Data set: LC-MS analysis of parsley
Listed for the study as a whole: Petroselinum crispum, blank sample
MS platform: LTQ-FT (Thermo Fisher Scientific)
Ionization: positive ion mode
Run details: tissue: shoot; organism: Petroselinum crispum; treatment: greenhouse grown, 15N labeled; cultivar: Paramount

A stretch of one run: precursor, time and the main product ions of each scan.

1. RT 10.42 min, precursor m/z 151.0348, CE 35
-----
133.0653   4
131.9601   6
127.8091   4
109.9040   100
-----

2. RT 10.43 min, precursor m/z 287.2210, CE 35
-----
277.9500   4
272.7906   5
271.1700   2
270.1137   4
269.0669   100
266.3151   3
264.9772   5
258.9741   7
255.2719   3
245.8974   29
243.1407   8
242.0310   5
241.1021   12
234.2081   3
233.1641   2
227.9499   4
227.1230   7
224.9707   18
223.0662   4
203.1502   52
202.1163   9
201.2208   7
199.0856   10
194.9463   3
193.1436   2
189.1440   3
187.1690   4
174.9082   9
173.1654   2
171.0509   2
161.0270   6
156.8232   2
133.0555   2
131.0322   6
111.0340   4
94.9652   2
-----

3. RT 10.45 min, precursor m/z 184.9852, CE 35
-----
166.9277   6
164.1496   1
149.0276   1
143.9247   100
140.9225   93
-----

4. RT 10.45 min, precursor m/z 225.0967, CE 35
-----
212.9135   28
210.7788   7
209.0453   45
208.1423   10
207.0210   100
204.8115   7
204.0504   11
201.7985   5
201.1590   6
196.9981   14
193.0692   4
189.0382   19
187.2278   2
183.9061   91
183.0651   24
180.9599   9
178.8896   23
177.2117   2
167.0567   6
164.9657   10
163.0460   1
152.8857   3
151.0890   6
146.9397   13
140.8605   3
137.0604   4
135.0691   1
123.1205   2
122.0543   1
118.9323   2
111.0461   4
105.0315   14
99.9730   2
98.9265   1
97.0795   3
85.0588   2
-----

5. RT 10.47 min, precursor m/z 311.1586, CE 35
-----
293.0793   100
287.8215   1
283.1619   2
275.1115   28
269.9314   2
264.9783   4
257.1941   1
227.1482   16
215.0249   1
149.0733   2
128.9995   1
-----

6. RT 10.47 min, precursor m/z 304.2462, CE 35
-----
294.6997   18
286.9443   100
286.0179   77
280.8345   28
277.1622   2
276.0876   2
268.1547   6
263.8651   17
262.8083   83
260.7701   6
257.9608   61
256.8475   1
256.1307   4
254.8134   6
246.0673   6
245.1670   32
244.1543   53
243.0934   20
232.9351   1
231.8785   2
230.9882   5
228.8263   5
227.1586   2
214.8819   3
199.0139   8
182.9183   2
166.1559   2
165.1982   1
161.1751   3
157.1129   3
118.8737   2
-----

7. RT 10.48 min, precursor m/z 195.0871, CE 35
-----
180.0874   2
177.0490   12
167.0830   5
163.0096   4
153.8999   6
152.9462   2
151.0535   3
148.9564   2
137.9943   100
134.9820   2
133.0882   5
123.0150   1
88.9333   4
-----

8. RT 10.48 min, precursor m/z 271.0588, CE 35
-----
262.0892   6
258.8677   2
256.0972   2
253.2732   25
247.8405   3
243.1642   9
242.2893   4
240.9166   2
235.2434   3
229.9875   10
229.2323   11
226.9928   10
225.1512   9
216.1418   1
211.2429   5
207.1516   4
202.9827   100
192.9074   1
188.8583   1
185.0791   2
178.0143   2
173.0329   2
170.0006   1
167.0054   1
154.9332   2
153.0578   14
147.1197   6
144.9433   1
134.9139   2
133.0978   3
120.8715   2
119.0416   1
95.0807   1
-----

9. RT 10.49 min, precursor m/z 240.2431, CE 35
-----
236.2504   2
233.0432   1
231.1212   2
223.0470   3
221.9617   17
219.2645   9
216.8665   12
213.0773   3
212.2177   4
208.0922   2
205.0473   2
204.0850   2
198.9216   100
197.8445   2
196.7737   1
196.0108   3
195.0483   22
193.9902   21
182.1740   2
181.1466   5
177.8974   2
170.8528   1
167.9667   1
157.8813   2
133.9836   2
133.0117   4
120.1172   1
114.1198   1
100.1260   1
93.1034   2
-----

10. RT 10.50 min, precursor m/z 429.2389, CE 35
-----
420.2492   9
411.3125   100
409.4488   6
393.3437   19
388.1418   13
383.8168   6
383.2071   27
380.8692   6
372.9413   4
370.0989   14
369.3390   19
344.9736   9
322.9522   12
314.0422   3
313.0181   6
301.3296   8
300.2026   9
298.8634   10
295.1326   4
287.2238   6
267.1408   4
263.0269   24
257.2212   6
251.3093   6
235.2212   8
209.1135   7
148.9379   5
-----

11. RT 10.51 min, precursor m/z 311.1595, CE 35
-----
293.2272   100
290.0938   1
283.2265   2
275.0931   34
269.9849   3
264.9661   3
257.0769   2
227.1063   22
149.0172   4
129.0662   2
-----

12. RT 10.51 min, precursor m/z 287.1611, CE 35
-----
287.1578   4
277.8474   12
274.8719   3
270.3388   6
269.1464   100
268.2921   12
266.1892   9
263.8054   6
259.2322   22
257.7868   2
256.7638   6
250.9327   2
246.0508   26
245.0507   11
243.0008   8
241.8201   3
241.2149   17
230.1578   2
227.2531   7
225.1427   15
216.2570   3
215.1858   3
213.9344   2
213.1434   8
203.1248   54
201.0640   10
189.1538   2
184.9720   2
175.0308   13
171.1802   1
165.1789   3
161.1242   2
149.0439   4
124.9593   15
107.0588   2
89.0460   2
-----

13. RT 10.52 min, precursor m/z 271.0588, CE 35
-----
259.1441   2
254.0126   3
252.9318   32
247.8252   1
243.0967   7
242.2139   10
235.2933   2
234.1014   1
229.9834   14
229.0220   13
226.9594   5
225.9077   1
225.1054   18
213.0534   3
208.2299   2
203.0381   100
195.0320   2
193.0432   5
184.9736   4
179.0029   2
175.1437   1
161.0140   2
158.1186   2
152.9213   12
147.0433   7
145.0688   3
139.1481   1
131.0701   1
123.1082   2
121.1330   3
118.9279   1
-----

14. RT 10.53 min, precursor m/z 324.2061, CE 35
-----
316.3640   1
309.9123   2
307.1247   6
284.0396   2
279.0847   2
269.1251   100
268.1535   65
213.0929   3
212.0434   3
-----

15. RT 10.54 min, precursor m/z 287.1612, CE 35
-----
285.0568   3
278.3301   16
275.9327   7
271.8438   3
269.8777   5
269.1477   100
263.1752   2
259.0103   6
255.1725   3
245.9438   19
244.2430   7
243.2116   4
241.0566   24
229.0716   4
227.2840   5
225.0778   25
222.9817   6
214.8181   6
213.2085   2
203.1195   76
201.0455   6
195.1075   2
186.9554   13
174.9769   9
172.8801   2
171.0299   2
168.1006   5
167.0348   2
163.0915   2
160.9211   6
157.1339   3
153.0349   2
148.8592   5
125.0604   4
122.8383   2
110.8667   4
-----

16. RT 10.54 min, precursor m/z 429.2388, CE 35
-----
425.1359   20
411.0593   58
402.7477   10
401.4707   11
400.0796   12
399.1128   17
393.3121   60
384.9852   61
383.0463   100
371.0033   8
370.0228   28
368.3771   19
358.3006   12
345.0229   21
341.8932   14
338.9166   10
318.9474   13
292.9784   31
270.7566   11
261.1809   43
255.1776   37
241.0094   23
195.1715   11
186.8528   55
175.2261   45
-----

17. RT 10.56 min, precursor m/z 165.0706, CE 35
-----
147.0033   12
128.9545   4
102.8955   100
-----

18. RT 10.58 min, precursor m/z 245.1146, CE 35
-----
236.2268   4
230.0547   7
229.0564   2
228.0646   10
227.0733   100
224.2072   7
221.8527   10
215.1048   2
209.2191   2
203.9747   94
202.0197   6
200.9744   12
199.0855   9
188.9815   16
187.1470   11
184.8660   5
183.0941   6
181.2292   2
173.1457   9
172.0781   8
170.9944   3
169.0159   3
162.9742   4
161.0841   5
148.8569   2
135.0439   1
120.9883   1
118.9630   5
109.1034   3
107.0063   2
105.1014   2
-----

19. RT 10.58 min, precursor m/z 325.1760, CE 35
-----
306.9369   1
278.9281   1
269.1267   65
268.0728   100
241.0143   2
238.7749   1
213.1614   2
212.0602   3
-----

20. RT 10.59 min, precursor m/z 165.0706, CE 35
-----
147.0698   12
128.9196   3
102.9584   100
-----

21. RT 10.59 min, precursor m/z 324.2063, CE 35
-----
308.2870   2
307.0925   7
297.1504   1
283.2139   1
281.0178   1
280.1270   1
278.9280   2
269.1543   100
268.1786   67
240.9521   3
238.8894   1
213.0962   2
212.1236   4
124.9009   1
-----

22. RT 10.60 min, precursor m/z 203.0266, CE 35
-----
194.1196   53
187.8922   2
186.2209   3
185.1150   100
182.0139   2
175.0424   28
173.0129   5
172.1070   2
171.0367   9
161.9591   96
160.8795   31
158.9901   32
156.8885   60
147.0142   73
145.9038   2
143.9271   44
143.1600   21
142.0459   3
140.8862   51
138.8727   2
133.1248   60
129.1311   71
123.0909   2
120.8608   4
120.0586   2
119.0914   18
116.8353   3
114.9289   16
113.1036   3
112.0867   14
111.0042   3
108.8754   8
105.1044   8
95.1097   9
92.9672   4
87.9769   2
-----

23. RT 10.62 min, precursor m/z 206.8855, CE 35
-----
198.0940   7
197.2050   2
192.1210   2
191.0273   25
189.1513   100
188.2231   27
186.8588   3
179.1153   13
178.0986   24
177.1793   7
176.1012   16
169.1905   2
165.9635   14
165.0343   22
163.9862   2
160.9610   10
151.0591   47
149.0714   9
148.0933   3
146.9226   14
144.9563   14
142.9113   28
137.0247   2
134.9339   19
133.0760   11
130.9221   52
128.8508   11
119.0268   3
118.0368   5
111.0001   5
97.0253   4
85.1048   7
68.9095   7
-----

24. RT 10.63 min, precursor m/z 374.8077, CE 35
-----
329.1317   2
290.8035   100
-----

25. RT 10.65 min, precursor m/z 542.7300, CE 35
-----
458.5006   100
374.6550   6
290.7365   10
-----

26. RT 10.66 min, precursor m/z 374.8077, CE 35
-----
290.6885   100
-----

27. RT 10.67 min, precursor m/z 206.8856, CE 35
-----
190.9731   50
189.1626   100
188.0964   15
179.2293   46
175.1304   11
165.9025   8
161.0835   7
151.0676   80
146.8612   34
143.0938   22
133.0085   30
132.1583   7
131.1567   56
129.0230   24
120.9171   10
111.9308   15
102.9815   11
-----

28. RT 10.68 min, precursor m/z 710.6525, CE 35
-----
626.4540   21
625.7486   3
542.4930   100
290.7919   5
-----

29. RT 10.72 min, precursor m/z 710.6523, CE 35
-----
626.3270   20
625.5955   2
542.4526   100
457.9449   4
374.6742   2
290.8353   5
-----

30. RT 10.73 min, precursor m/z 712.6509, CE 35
-----
628.6110   15
627.9414   16
626.3057   4
544.3969   100
542.4438   30
460.6675   15
459.9736   7
292.8246   2
290.8595   3
-----
